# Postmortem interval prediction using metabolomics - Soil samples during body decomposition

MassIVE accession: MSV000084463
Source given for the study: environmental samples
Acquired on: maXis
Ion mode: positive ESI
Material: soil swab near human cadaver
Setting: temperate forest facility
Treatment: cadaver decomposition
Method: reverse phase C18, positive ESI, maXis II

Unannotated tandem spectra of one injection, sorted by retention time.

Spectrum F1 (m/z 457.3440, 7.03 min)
95.0858 (59), 189.1660 (58), 222.1847 (40), 232.1486 (54), 269.0720 (57), 301.1913 (38), 389.2595 (46), 419.2129 (39), 421.3416 (43), 437.3692 (50), 439.3432 (95), 442.3470 (63), 455.3616 (104), 457.3486 (999)

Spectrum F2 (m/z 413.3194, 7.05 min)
95.0836 (55), 109.0752 (43), 126.1359 (66), 133.1046 (48), 159.0884 (44), 162.1411 (47), 163.0654 (50), 205.1183 (49), 275.2746 (52), 393.2875 (45), 397.3200 (97), 411.2976 (49), 411.3537 (366), 413.3215 (999)

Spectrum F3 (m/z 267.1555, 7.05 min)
107.0822 (190), 155.1038 (150), 223.2059 (73), 231.1310 (170), 249.2048 (100), 250.1404 (386), 267.1536 (999)

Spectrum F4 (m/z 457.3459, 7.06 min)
93.0737 (51), 109.0613 (62), 181.1223 (42), 199.1386 (47), 235.1787 (47), 251.1394 (47), 271.0726 (88), 331.2214 (57), 395.2819 (47), 421.3396 (50), 455.2402 (43), 455.3036 (55), 455.3519 (64), 457.3445 (999)

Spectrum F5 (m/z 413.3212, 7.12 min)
112.0236 (32), 123.1155 (27), 129.0606 (23), 137.0563 (31), 171.1192 (26), 189.1248 (28), 220.2127 (24), 255.2250 (30), 263.2404 (45), 299.2592 (45), 385.3609 (25), 393.3584 (55), 411.3580 (135), 413.3235 (999)

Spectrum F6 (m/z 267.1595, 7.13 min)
106.0669 (66), 164.1520 (69), 167.0978 (107), 235.2065 (95), 249.1435 (81), 267.1625 (999)

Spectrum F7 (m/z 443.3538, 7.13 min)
149.0576 (287), 150.1301 (265), 157.1028 (258), 209.1363 (283), 225.0764 (312), 233.0801 (999), 239.1634 (316), 300.1413 (305), 313.2915 (254), 315.0782 (302), 316.0995 (283), 383.3661 (265), 441.3003 (592), 441.3612 (389)

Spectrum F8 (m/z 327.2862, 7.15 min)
94.0704 (68), 97.0944 (91), 155.1414 (61), 167.1467 (55), 179.1330 (59), 186.2168 (54), 193.1602 (52), 222.2012 (54), 245.2271 (120), 289.2025 (65), 325.0910 (52), 325.1426 (120), 325.1984 (999), 327.2838 (343)

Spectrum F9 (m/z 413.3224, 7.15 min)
95.0495 (296), 125.0981 (243), 139.0752 (345), 151.0774 (336), 171.1305 (270), 197.1389 (270), 199.1571 (425), 207.1689 (230), 283.2604 (243), 295.2554 (376), 299.2567 (420), 394.3608 (283), 411.3028 (393), 411.3644 (999)

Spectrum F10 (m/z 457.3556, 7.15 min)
116.0527 (594), 133.0969 (626), 167.0987 (515), 225.0714 (618), 247.1656 (500), 273.0894 (523), 287.2877 (500), 327.1349 (571), 402.3150 (587), 411.3355 (848), 411.3611 (951), 437.3398 (634), 439.3541 (999), 455.3620 (769)

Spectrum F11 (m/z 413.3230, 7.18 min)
95.0724 (67), 97.0342 (77), 97.0949 (115), 227.1342 (70), 254.1798 (67), 263.2396 (106), 281.2384 (93), 281.2615 (83), 285.1401 (67), 295.1908 (91), 322.2092 (74), 411.3011 (77), 411.3664 (594), 413.3178 (999)

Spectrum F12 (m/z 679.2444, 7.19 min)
213.1283 (18), 278.1886 (15), 337.0140 (14), 337.1023 (421), 338.1088 (60), 349.2737 (16), 365.0241 (15), 365.1343 (999), 366.0840 (24), 366.1408 (214), 367.1429 (35), 378.6507 (15), 677.2321 (13), 677.4725 (355)
